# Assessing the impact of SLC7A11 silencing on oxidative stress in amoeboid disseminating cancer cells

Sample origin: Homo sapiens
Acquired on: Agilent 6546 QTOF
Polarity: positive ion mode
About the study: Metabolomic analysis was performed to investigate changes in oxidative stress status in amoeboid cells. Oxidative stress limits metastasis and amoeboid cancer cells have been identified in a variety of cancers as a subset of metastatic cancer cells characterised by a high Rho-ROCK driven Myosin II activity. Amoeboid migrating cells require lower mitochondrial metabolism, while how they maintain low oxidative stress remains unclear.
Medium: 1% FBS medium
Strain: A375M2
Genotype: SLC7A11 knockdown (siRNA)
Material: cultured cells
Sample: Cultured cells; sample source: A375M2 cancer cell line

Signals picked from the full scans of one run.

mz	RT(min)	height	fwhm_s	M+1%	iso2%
604.789	10.03	7.9e3	91	-	-
370.159	10.03	5.6e3	6	-	-
509.215	10.03	4.5e3	9	-	-
275.104	10.04	2.1e4	6	16	-
297.086	10.04	1.9e4	6	-	-
376.891	10.04	9.7e3	81	-	-
202.085	10.04	7.4e3	4	-	-
732.496	10.04	5.1e3	7	-	-
295.124	10.06	1.5e4	6	-	-
539.265	10.06	9.9e3	7	-	-
764.791	10.06	4.7e3	16	-	-
264.046	10.08	6.7e3	14	-	-
414.839	10.08	5.7e3	90	-	-
186.057	10.08	5.2e3	6	-	-
564.356	10.09	8.5e3	5	-	-
267.118	10.09	5.1e3	9	-	-
1263.336	10.09	4.8e3	6	-	-
471.057	10.11	8.9e3	5	-	-
453.340	10.11	8.2e3	5	31	-
491.297	10.11	5.1e3	4	-	-
493.039	10.11	4.9e3	4	-	-
290.194	10.13	2.0e4	5	20	-
212.156	10.13	1.8e4	6	-	-
279.130	10.13	1.4e4	6	-	-
101.070	10.13	1.3e4	6	-	-
115.086	10.13	1.3e4	5	-	-
229.153	10.13	1.2e4	6	-	-
334.114	10.13	1.1e4	6	-	-
301.112	10.13	8.8e3	6	-	-
144.064	10.13	7.0e3	13	-	-
295.095	10.13	6.4e3	4	-	-
183.148	10.13	6.1e3	4	-	-
290.137	10.13	6.0e3	4	-	-
653.333	10.13	5.4e3	5	-	-
251.101	10.14	7.2e3	5	-	-
112.111	10.14	6.5e3	6	-	-
142.158	10.16	1.0e4	5	-	-
390.894	10.16	6.9e3	10	-	-
819.244	10.16	5.5e3	6	-	-
857.567	10.18	2.2e4	9	-	-
859.664	10.18	1.4e4	9	-	-
779.971	10.18	1.3e4	6	-	-
781.516	10.18	1.0e4	8	-	-
1071.697	10.18	1.0e4	8	-	-
857.068	10.18	7.9e3	8	-	-
714.475	10.18	7.8e3	11	208	-
1093.447	10.18	6.0e3	11	-	-
959.955	10.18	5.3e3	14	-	-
744.682	10.18	5.1e3	5	-	-
215.920	10.18	5.0e3	59	-	-
819.142	10.18	4.8e3	6	-	-
972.291	10.18	4.7e3	9	-	-
957.176	10.18	4.5e3	8	-	-
857.266	10.19	2.2e4	9	78	-
779.880	10.19	2.1e4	8	-	-
714.724	10.19	1.9e4	9	-	-
952.516	10.19	1.9e4	9	107	-
857.165	10.19	1.6e4	6	155	-
952.405	10.19	1.5e4	10	127	-
1071.453	10.19	1.5e4	8	-	-
714.558	10.19	1.4e4	7	115	-
952.293	10.19	1.3e4	8	172	-
859.564	10.19	1.2e4	8	-	-
1071.328	10.19	1.2e4	7	85	-
952.957	10.19	1.1e4	8	-	-
955.069	10.19	1.1e4	7	-	-
406.277	10.19	9.8e3	5	-	-
781.695	10.19	9.6e3	6	-	-
715.058	10.19	9.6e3	6	-	-
859.862	10.19	9.2e3	7	-	-
857.870	10.19	8.9e3	7	-	-
1071.955	10.19	8.7e3	8	-	-
857.970	10.19	8.3e3	6	-	-
1074.207	10.19	8.2e3	8	-	-
781.786	10.19	7.8e3	7	-	-
780.156	10.19	7.7e3	7	-	-
1071.206	10.19	7.6e3	9	129	-
830.839	10.19	7.3e3	11	-	-
1224.663	10.19	7.1e3	7	-	-
1072.083	10.19	7.0e3	8	-	-
957.397	10.19	6.9e3	10	-	-
1224.371	10.19	6.7e3	6	-	-
954.843	10.19	6.5e3	9	152	-
819.045	10.19	6.4e3	5	-	-
859.469	10.19	6.2e3	6	112	-
716.470	10.19	6.1e3	9	-	-
659.978	10.19	5.8e3	6	-	-
714.390	10.19	5.8e3	5	-	-
972.067	10.19	5.7e3	6	-	-
1071.848	10.19	5.6e3	8	-	-
1224.231	10.19	5.5e3	7	-	-
957.285	10.19	5.5e3	12	123	-
1224.088	10.19	5.5e3	8	-	-
955.405	10.19	5.4e3	10	-	-
874.955	10.19	5.2e3	8	-	-
909.821	10.19	5.1e3	5	127	-
874.863	10.19	5.0e3	5	-	-
1245.238	10.19	5.0e3	11	-	-
875.261	10.19	5.0e3	5	-	-
861.560	10.19	4.9e3	6	118	-
659.746	10.19	4.9e3	7	-	-
1224.950	10.19	4.9e3	10	-	-
1076.572	10.19	4.8e3	6	-	-
909.717	10.19	4.5e3	6	94	-
861.858	10.19	4.5e3	7	-	-
779.425	10.21	2.3e4	9	-	-
714.641	10.21	1.7e4	7	70	-
1071.580	10.21	1.6e4	6	-	-
781.604	10.21	1.3e4	6	-	-
859.767	10.21	1.0e4	7	-	-
954.956	10.21	9.7e3	8	-	-
781.425	10.21	9.1e3	6	-	-
906.089	10.21	8.8e3	9	-	-
857.862	10.21	8.8e3	9	-	-
1224.519	10.21	8.7e3	6	-	-
780.064	10.21	8.6e3	7	-	-
859.461	10.21	8.3e3	7	84	-
955.297	10.21	8.3e3	7	-	-
781.877	10.21	7.1e3	8	-	-
779.243	10.21	7.1e3	10	-	-
861.967	10.21	6.8e3	4	-	-
1071.939	10.21	6.4e3	7	-	-
996.704	10.21	6.2e3	18	-	-
716.556	10.21	6.1e3	6	-	-
766.543	10.21	6.0e3	12	-	-
908.005	10.21	5.8e3	7	-	-
952.185	10.21	5.6e3	9	-	-
1093.568	10.21	5.3e3	7	-	-
861.756	10.21	5.2e3	11	-	-
877.159	10.21	5.2e3	5	-	-
1224.647	10.21	5.1e3	6	-	-
781.970	10.21	5.0e3	9	-	-
879.354	10.21	4.9e3	7	-	-
874.966	10.21	4.8e3	5	-	-
1107.439	10.21	4.7e3	7	-	-
659.821	10.21	4.6e3	6	-	-
877.361	10.21	4.5e3	4	-	-
1074.326	10.21	4.5e3	6	-	-
878.657	10.21	4.5e3	8	-	-
318.162	10.23	1.5e4	5	-	-
779.333	10.23	1.5e4	7	-	-
766.774	10.23	1.2e4	11	-	-
905.916	10.23	1.1e4	10	-	-
583.290	10.23	1.1e4	6	-	-
766.701	10.23	9.5e3	11	-	-
859.761	10.23	9.1e3	12	-	-
766.929	10.23	9.0e3	8	-	-
906.002	10.23	8.9e3	7	-	-
830.335	10.23	8.3e3	11	110	-
996.399	10.23	7.7e3	9	-	-
875.161	10.23	7.2e3	6	-	-
1107.005	10.23	7.2e3	7	-	-
712.080	10.23	6.7e3	9	-	-
957.512	10.23	6.7e3	8	-	-
905.728	10.23	6.6e3	6	-	-
859.958	10.23	6.3e3	9	-	-
906.376	10.23	6.1e3	9	-	-
711.934	10.23	5.9e3	10	-	-
996.302	10.23	5.8e3	9	-	-
830.253	10.23	5.4e3	10	168	-
553.243	10.23	5.4e3	7	-	-
909.935	10.23	5.1e3	8	-	-
962.725	10.23	5.1e3	12	-	-
857.061	10.23	5.0e3	8	-	-
830.503	10.24	1.2e4	10	-	-
952.633	10.24	1.2e4	6	88	-
996.502	10.24	1.1e4	7	-	-
830.419	10.24	8.3e3	10	128	-
766.850	10.24	8.1e3	10	-	-
906.013	10.24	7.8e3	5	-	-
906.182	10.24	7.4e3	8	-	-
905.910	10.24	7.2e3	11	-	-
1245.496	10.24	6.7e3	6	-	-
996.605	10.24	6.6e3	14	-	-
905.817	10.24	6.5e3	8	-	-
1107.341	10.24	6.4e3	7	-	-
906.274	10.24	5.8e3	10	-	-
1245.123	10.24	5.6e3	7	-	-
767.083	10.24	5.5e3	7	-	-
1106.775	10.24	5.1e3	10	147	-
795.692	10.24	4.9e3	7	-	-
783.512	10.24	4.7e3	8	-	-
780.310	10.24	4.7e3	7	-	-
957.729	10.24	4.6e3	12	-	-
712.006	10.26	8.7e3	8	-	-
767.004	10.26	8.2e3	7	-	-
906.097	10.26	7.4e3	4	-	-
766.858	10.26	6.8e3	13	-	-
1071.832	10.26	6.0e3	8	-	-
790.976	10.26	5.4e3	8	-	-
1106.884	10.26	5.2e3	10	128	-
766.620	10.28	1.1e4	9	-	-
766.693	10.28	9.8e3	8	-	-
229.153	10.28	8.5e3	5	-	-
113.070	10.28	8.4e3	5	-	-
471.058	10.28	8.0e3	5	-	-
127.086	10.28	7.2e3	5	-	-
830.428	10.28	5.1e3	12	-	-
870.070	10.28	4.9e3	6	-	-
712.221	10.28	4.5e3	9	-	-
830.678	10.29	9.7e3	8	-	-
301.111	10.29	7.8e3	5	-	-
906.189	10.29	6.1e3	10	-	-
905.731	10.29	5.4e3	6	-	-
697.356	10.29	5.0e3	4	-	-
790.794	10.29	4.9e3	5	-	-
242.032	10.31	8.1e3	6	-	-
952.729	10.31	6.4e3	7	-	-
966.635	10.31	5.8e3	7	-	-
869.966	10.31	5.1e3	6	-	-
791.067	10.31	4.9e3	5	-	-
791.157	10.31	4.6e3	7	-	-
196.916	10.33	1.3e4	71	-	-
258.880	10.33	8.7e3	77	-	-
841.008	10.33	4.8e3	6	-	-
298.868	10.34	1.7e4	93	-	-
158.080	10.34	1.1e4	7	-	-
130.085	10.34	9.9e3	7	-	-
264.897	10.34	6.1e3	42	-	-
841.091	10.34	5.7e3	4	-	-
223.093	10.34	5.7e3	7	-	-
267.118	10.34	4.7e3	4	-	-
214.927	10.36	1.8e4	21	-	-
713.417	10.36	1.7e4	6	55	-
269.111	10.36	1.1e4	7	-	-
226.054	10.36	7.1e3	6	-	-
110.008	10.36	6.9e3	37	-	-
627.315	10.36	6.7e3	5	-	-
218.909	10.36	6.6e3	91	-	-
652.406	10.36	6.2e3	4	-	-
236.909	10.36	6.1e3	24	-	-
786.767	10.36	4.6e3	35	-	-
340.176	10.38	2.0e4	5	36	-
857.471	10.38	7.0e3	4	-	-
1028.785	10.38	6.8e3	6	-	-
943.062	10.38	5.7e3	6	120	-
846.694	10.38	4.5e3	44	-	-
261.129	10.38	4.5e3	13	-	-
453.340	10.39	1.1e4	6	-	-
1028.879	10.39	8.8e3	8	-	-
1028.700	10.39	7.0e3	8	-	-
396.886	10.39	6.7e3	38	-	-
797.213	10.39	6.4e3	10	77	-
870.821	10.39	6.3e3	5	-	-
1257.070	10.39	6.1e3	7	-	-
1257.403	10.39	6.1e3	5	-	-
870.670	10.39	5.5e3	12	-	-
808.757	10.39	5.3e3	13	-	-
648.750	10.39	5.1e3	75	-	-
870.752	10.39	4.8e3	6	-	-
854.080	10.41	1.4e4	11	-	-
854.154	10.41	1.0e4	12	-	-
943.224	10.41	9.1e3	9	-	-
1131.567	10.41	8.6e3	7	-	-
854.010	10.41	8.1e3	9	78	-
919.626	10.41	7.4e3	8	-	-
919.858	10.41	7.3e3	8	-	-
1028.606	10.41	7.1e3	9	-	-
854.371	10.41	6.9e3	18	-	-
1131.665	10.41	6.8e3	5	-	-
1029.055	10.41	6.6e3	6	-	-
996.508	10.41	5.9e3	10	-	-
1257.186	10.41	5.7e3	4	-	-
797.148	10.41	5.6e3	11	-	-
870.743	10.41	5.2e3	8	-	-
318.225	10.41	4.7e3	5	-	-
998.937	10.41	4.7e3	9	-	-
943.143	10.43	8.8e3	12	-	-
870.830	10.43	6.9e3	9	-	-
797.278	10.43	6.7e3	8	-	-
853.938	10.43	6.7e3	9	-	-
282.891	10.43	6.6e3	90	-	-
845.152	10.43	6.4e3	4	-	-
1029.068	10.43	6.2e3	5	-	-
1028.677	10.43	6.1e3	11	-	-
996.341	10.43	5.8e3	7	-	-
920.013	10.43	5.6e3	6	-	-
942.971	10.43	5.1e3	11	-	-
854.226	10.44	1.0e4	11	-	-
1065.660	10.44	9.8e3	13	-	-
854.297	10.44	9.4e3	12	-	-
1065.465	10.44	8.7e3	8	-	-
999.124	10.44	8.3e3	9	-	-
1141.636	10.44	7.4e3	8	-	-
998.998	10.44	7.4e3	9	-	-
1065.799	10.44	7.2e3	9	-	-
1257.294	10.44	7.0e3	7	-	-
797.343	10.44	6.3e3	12	-	-
999.187	10.44	6.3e3	4	-	-
1141.495	10.44	5.8e3	7	-	-
999.314	10.44	5.5e3	8	-	-
797.411	10.44	5.1e3	11	-	-
764.784	10.44	4.6e3	85	-	-
1074.074	10.46	1.1e4	10	-	-
919.703	10.46	7.9e3	11	-	-
1150.642	10.46	7.8e3	14	-	-
919.781	10.46	7.2e3	15	-	-
1065.670	10.46	7.2e3	15	-	-
1007.066	10.46	6.9e3	9	-	-
1065.864	10.46	6.9e3	11	-	-
1141.778	10.46	6.8e3	11	-	-
1006.749	10.46	6.6e3	19	76	-
999.249	10.46	6.5e3	13	-	-
1229.530	10.46	5.1e3	9	-	-
1073.932	10.48	9.9e3	9	-	-
1073.805	10.48	8.8e3	13	109	-
1065.533	10.48	8.5e3	13	-	-
1006.878	10.48	8.4e3	11	-	-
1007.004	10.48	8.1e3	14	-	-
1141.714	10.48	7.7e3	8	-	-
1065.449	10.48	7.6e3	8	-	-
1150.424	10.48	7.4e3	9	-	-
1073.871	10.48	7.2e3	15	-	-
1141.650	10.48	6.4e3	7	-	-
1075.393	10.48	6.1e3	5	-	-
1151.004	10.48	5.3e3	6	-	-
1017.810	10.48	5.2e3	12	-	-
854.087	10.48	4.5e3	13	-	-
1006.935	10.49	1.2e4	12	-	-
1150.566	10.49	8.6e3	14	-	-
1006.810	10.49	7.5e3	8	-	-
1007.127	10.49	7.4e3	9	-	-
1065.726	10.49	6.9e3	11	-	-
1150.710	10.49	6.1e3	17	-	-
1150.784	10.49	5.9e3	19	-	-
295.113	10.49	5.8e3	10	-	-
1073.666	10.49	5.8e3	10	192	-
1085.662	10.49	5.7e3	10	-	-
1141.856	10.49	5.5e3	6	-	-
952.634	10.49	4.6e3	14	-	-
1239.079	10.49	4.5e3	7	-	-
1071.329	10.49	4.5e3	11	-	-
1073.796	10.51	9.6e3	7	101	-
296.158	10.51	9.2e3	7	-	-
1065.520	10.51	9.0e3	13	-	-
1065.595	10.51	8.1e3	14	-	-
978.711	10.51	7.6e3	6	-	-
1065.336	10.51	7.1e3	6	-	-
171.111	10.51	5.0e3	4	-	-
1065.410	10.51	4.8e3	6	130	-
1065.707	10.51	4.7e3	7	-	-
1085.869	10.51	4.7e3	12	-	-
1085.466	10.51	4.6e3	11	123	-
1077.462	10.51	4.5e3	8	-	-
1074.267	10.53	6.9e3	11	-	-
1006.948	10.53	6.4e3	10	-	-
1077.265	10.53	6.4e3	11	-	-
626.776	10.53	6.3e3	16	-	-
854.443	10.53	5.0e3	11	-	-
1063.603	10.53	4.5e3	4	-	-
372.869	10.54	9.6e3	93	-	-
1073.856	10.54	7.0e3	17	-	-
1067.247	10.54	6.3e3	9	-	-
978.560	10.54	6.1e3	8	-	-
1073.733	10.54	5.7e3	15	187	-
808.749	10.54	4.8e3	70	-	-
856.871	10.54	4.8e3	6	-	-
947.824	10.54	4.6e3	6	-	-
1461.839	10.54	4.6e3	4	-	-
1006.692	10.56	6.5e3	19	-	-
158.968	10.56	5.8e3	7	-	-
264.897	10.56	4.7e3	23	-	-
214.926	10.58	1.6e4	12	-	-
962.715	10.58	5.9e3	8	-	-
802.730	10.58	4.7e3	27	-	-
745.413	10.59	1.8e4	5	-	-
779.336	10.59	4.6e3	11	-	-
1157.564	10.61	4.9e3	4	-	-
654.767	10.63	7.0e3	40	-	-
919.934	10.63	4.9e3	9	-	-
440.861	10.64	5.0e3	22	-	-
269.112	10.66	6.6e3	7	-	-
261.129	10.66	4.5e3	16	-	-
337.139	10.68	8.1e3	5	-	-
572.858	10.68	5.0e3	17	-	-
406.215	10.69	1.7e4	5	42	-
789.442	10.69	9.2e3	5	-	-
701.487	10.69	4.9e3	4	-	-
158.026	10.71	5.9e3	12	-	-
295.113	10.71	4.5e3	6	-	-
291.093	10.74	1.8e4	6	-	-
251.101	10.76	1.0e4	5	-	-
127.057	10.76	8.8e3	7	-	-
326.127	10.76	8.4e3	8	-	-
127.085	10.76	7.0e3	4	-	-
471.057	10.76	6.8e3	5	-	-
301.111	10.76	6.5e3	5	-	-
110.008	10.76	4.7e3	20	-	-
396.099	10.76	4.6e3	10	-	-
996.501	10.76	4.5e3	11	-	-
230.047	10.78	2.2e4	15	-	-
613.292	10.78	8.3e3	4	-	-
586.029	10.78	6.0e3	13	-	-
113.070	10.78	5.3e3	4	-	-
212.036	10.78	5.3e3	4	-	-
428.227	10.79	7.7e3	4	-	-
996.290	10.79	4.5e3	7	101	-
382.101	10.81	1.2e4	6	-	-
265.102	10.81	9.1e3	13	-	-
896.953	10.81	5.1e3	8	-	-
